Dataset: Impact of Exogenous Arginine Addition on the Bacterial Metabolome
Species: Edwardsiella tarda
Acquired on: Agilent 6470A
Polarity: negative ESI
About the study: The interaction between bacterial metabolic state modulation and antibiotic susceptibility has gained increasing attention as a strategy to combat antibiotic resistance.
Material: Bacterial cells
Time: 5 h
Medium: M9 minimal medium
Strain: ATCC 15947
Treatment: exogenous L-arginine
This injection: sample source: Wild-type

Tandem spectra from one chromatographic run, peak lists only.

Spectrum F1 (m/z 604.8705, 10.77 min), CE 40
52.953,13
59.936,11
78.958,79
94.933,10
96.968,12
112.984,90
115.919,17
130.943,16
152.995,98
217.748,23
224.844,16
227.201,100
248.960,33
267.234,69
280.074,10
316.948,20
395.219,12
421.235,14
447.797,11
496.794,11
501.213,11
536.175,10
560.302,32
563.046,12

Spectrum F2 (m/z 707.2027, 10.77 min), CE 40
62.980,10
110.984,14
111.888,10
112.984,49
167.011,16
211.767,11
252.761,10
267.232,100
435.253,20
503.242,46
545.649,12

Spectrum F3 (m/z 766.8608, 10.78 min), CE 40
98.997,15
112.984,100
154.972,27
222.962,37
290.949,65
426.925,42
430.045,18
528.043,15
554.748,21
693.899,18

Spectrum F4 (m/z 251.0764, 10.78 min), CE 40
54.974,15
68.995,12
112.984,100
114.933,22
114.989,95
210.999,22
231.007,20
238.954,12

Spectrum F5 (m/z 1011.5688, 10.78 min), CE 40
78.958,63
96.968,8
112.984,5
152.995,100
206.169,3
253.217,27
267.233,28
307.045,3
546.285,15
560.298,9
1011.575,27

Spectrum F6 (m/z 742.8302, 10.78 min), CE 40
100.933,21
112.984,23
115.919,50
130.943,100
165.100,16
198.930,28
217.024,16
256.857,16
334.905,26
360.282,18
740.489,16

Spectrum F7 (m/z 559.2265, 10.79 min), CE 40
59.932,5
78.958,17
110.984,7
112.984,11
152.995,8
167.011,10
255.232,100
256.238,6
267.233,6
423.251,57
460.652,5
491.240,27

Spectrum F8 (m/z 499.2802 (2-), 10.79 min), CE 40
78.958,24
130.983,20
152.994,58
158.977,64
168.190,10
218.451,100
226.966,23
227.201,71
228.900,12
253.218,17
267.233,81
499.282,28
731.333,12
754.266,11
998.965,15

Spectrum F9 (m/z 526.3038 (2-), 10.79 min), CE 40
78.958,72
106.948,23
111.009,24
145.602,23
152.995,100
197.319,24
253.217,29
267.233,99
281.248,36
293.138,24
303.456,55
526.303,72
680.915,24
694.737,30
931.841,30

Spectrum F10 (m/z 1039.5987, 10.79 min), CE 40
78.958,76
96.968,6
112.984,17
152.995,100
253.219,5
267.233,29
281.249,18
388.024,4
546.278,5
560.297,11
567.065,5
574.319,12
695.000,5
703.390,4
1007.581,12
1039.595,19

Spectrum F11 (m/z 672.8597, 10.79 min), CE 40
112.984,100
206.876,25
224.835,28
248.960,33
254.219,21
259.861,21
267.232,58
316.948,18
392.251,22

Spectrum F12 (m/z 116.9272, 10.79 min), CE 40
99.924,19
100.925,4
116.928,100

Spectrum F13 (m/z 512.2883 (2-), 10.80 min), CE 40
78.958,16
102.956,5
104.953,7
152.995,31
218.254,5
218.280,13
240.930,4
253.217,8
267.233,100
268.235,9
308.916,3
512.287,24
603.348,5
757.344,10

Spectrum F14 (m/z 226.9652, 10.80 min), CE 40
70.998,6
86.993,18
92.994,6
102.988,15
114.988,21
130.982,97
142.992,18
158.978,100
162.999,12
206.987,9

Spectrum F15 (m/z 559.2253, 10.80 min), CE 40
58.952,6
78.958,18
110.984,8
112.984,17
152.995,11
154.038,7
165.211,6
167.010,17
255.232,100
267.232,11
290.166,7
423.251,58
477.363,7
488.522,7
491.241,27

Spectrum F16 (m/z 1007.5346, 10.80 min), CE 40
78.958,58
96.968,7
112.984,5
140.011,3
152.995,100
196.037,5
227.201,40
267.233,41
464.279,3
520.264,6
560.299,5
1007.533,43

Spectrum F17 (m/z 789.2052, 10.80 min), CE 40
112.984,85
115.920,13
121.844,13
174.955,16
224.833,19
224.855,21
228.820,13
281.248,100
449.269,22
517.255,54
702.092,12

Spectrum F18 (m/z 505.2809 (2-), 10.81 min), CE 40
78.958,20
112.985,4
152.995,48
164.926,9
174.955,4
218.191,33
232.914,4
253.187,3
253.217,93
254.221,9
267.233,100
268.236,12
269.240,9
340.983,3
437.258,13
463.146,3
505.281,24
589.341,4
603.348,4
743.337,13
757.349,13

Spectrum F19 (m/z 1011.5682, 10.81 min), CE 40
78.958,62
96.968,8
112.985,4
115.919,4
152.995,100
171.003,4
218.279,16
253.217,31
267.232,29
546.285,18
560.299,17
1011.576,30

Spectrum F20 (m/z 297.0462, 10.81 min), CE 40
73.079,13
92.927,77
102.955,35
149.008,45
160.975,45
228.989,29
256.984,32
264.984,39
276.990,33
297.046,100

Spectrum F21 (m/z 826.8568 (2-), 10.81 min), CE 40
128.752,15
143.458,17
152.995,15
161.057,13
180.973,46
248.960,100
303.452,30
316.948,41
345.324,15
384.934,17
520.911,34
585.707,15
588.901,36
656.891,24
694.527,20
772.306,16
1497.332,18
1544.997,16

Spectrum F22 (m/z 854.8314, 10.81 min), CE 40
112.984,15
146.960,25
174.955,100
242.944,16
310.932,21
378.920,41
446.910,17
551.572,12
633.710,11

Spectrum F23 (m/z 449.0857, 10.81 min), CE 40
281.249,100

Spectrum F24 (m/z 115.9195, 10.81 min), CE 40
99.925,28
100.925,1
115.920,100

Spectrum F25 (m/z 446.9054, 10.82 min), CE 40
52.025,3
68.959,3
118.964,4
146.960,45
174.955,100
192.079,3
194.036,3
242.943,42
283.205,3
285.215,3
310.931,4
359.167,3

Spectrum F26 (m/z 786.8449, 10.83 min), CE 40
77.897,9
115.920,13
146.960,45
174.955,100
242.944,26
310.932,23
378.918,45
403.083,10
436.901,10
695.709,12
695.865,12

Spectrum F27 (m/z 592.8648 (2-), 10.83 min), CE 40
101.417,5
152.995,65
167.010,10
217.798,6
218.601,46
264.996,5
267.232,41
279.233,100
280.236,12
314.533,6
358.000,5
536.401,5
578.505,6
765.393,6

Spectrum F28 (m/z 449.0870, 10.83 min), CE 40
281.249,100

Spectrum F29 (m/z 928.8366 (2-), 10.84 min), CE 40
152.995,4
180.972,43
193.110,3
219.012,25
248.960,100
303.453,4
316.947,49
368.327,4
384.935,84
384.988,6
423.110,3
452.922,77
468.120,4
520.909,67
588.896,29
656.891,12
659.338,5
724.868,10
792.864,6
860.847,5
1068.693,5

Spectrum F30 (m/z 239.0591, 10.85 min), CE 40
74.990,9
91.021,10
102.956,87
112.984,5
149.008,3
218.004,5
218.029,15
223.028,100
224.027,4

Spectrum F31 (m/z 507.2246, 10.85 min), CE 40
78.958,23
134.135,11
152.995,23
218.241,99
218.267,25
255.233,13
261.737,14
267.234,28
268.237,16
281.248,100
395.034,11
449.270,15
507.225,21

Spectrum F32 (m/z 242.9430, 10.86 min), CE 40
118.965,18
146.960,77
160.975,4
174.955,100

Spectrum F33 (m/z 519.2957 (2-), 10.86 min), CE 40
73.750,5
74.235,5
78.443,5
78.958,39
96.968,4
98.473,4
110.974,34
112.985,5
119.823,5
134.046,5
152.995,62
158.190,5
178.962,12
221.176,9
221.202,16
227.006,5
241.689,5
253.216,24
254.220,8
255.234,6
267.233,100
268.234,11
281.248,60
282.251,18
283.256,32
295.264,23
313.324,5
314.938,10
368.752,6
451.272,37
519.300,58
771.368,10

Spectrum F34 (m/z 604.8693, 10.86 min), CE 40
78.958,61
93.870,12
112.984,90
115.919,18
130.942,15
152.995,100
153.811,11
153.868,11
219.078,12
227.201,94
248.960,43
253.957,13
264.856,12
267.232,67
268.237,13
316.946,33
421.236,14
496.299,13
560.301,37

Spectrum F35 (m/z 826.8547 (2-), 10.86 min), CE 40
180.971,33
225.892,14
248.960,100
293.270,16
303.441,26
316.947,64
384.935,25
444.984,13
452.925,19
456.229,15
520.913,27
588.896,26
614.250,15
656.894,22
724.872,24

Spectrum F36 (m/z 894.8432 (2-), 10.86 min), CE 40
152.995,15
180.972,26
219.808,66
248.960,100
270.945,10
316.948,54
336.236,11
384.937,25
452.925,18
588.900,19
792.866,14
988.422,11
1041.629,12
1200.098,16

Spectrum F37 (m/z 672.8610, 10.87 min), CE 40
78.957,15
112.984,100
152.994,16
248.961,39
267.232,41
268.237,17
637.640,16

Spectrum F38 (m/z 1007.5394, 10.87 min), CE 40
78.958,54
96.968,6
112.984,4
140.011,4
152.995,100
196.037,4
227.201,35
267.233,39
520.268,5
1007.537,36

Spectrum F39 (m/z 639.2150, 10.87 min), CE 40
78.958,14
88.983,9
94.924,9
112.984,18
124.853,8
167.010,9
267.233,100
377.651,10
391.352,9
419.267,8
419.490,9
435.253,56
503.242,27
585.235,8

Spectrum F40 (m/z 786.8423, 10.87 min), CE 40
136.916,8
146.960,29
174.955,100
242.943,30
310.931,22
378.918,32
654.651,7
695.501,9
708.321,8
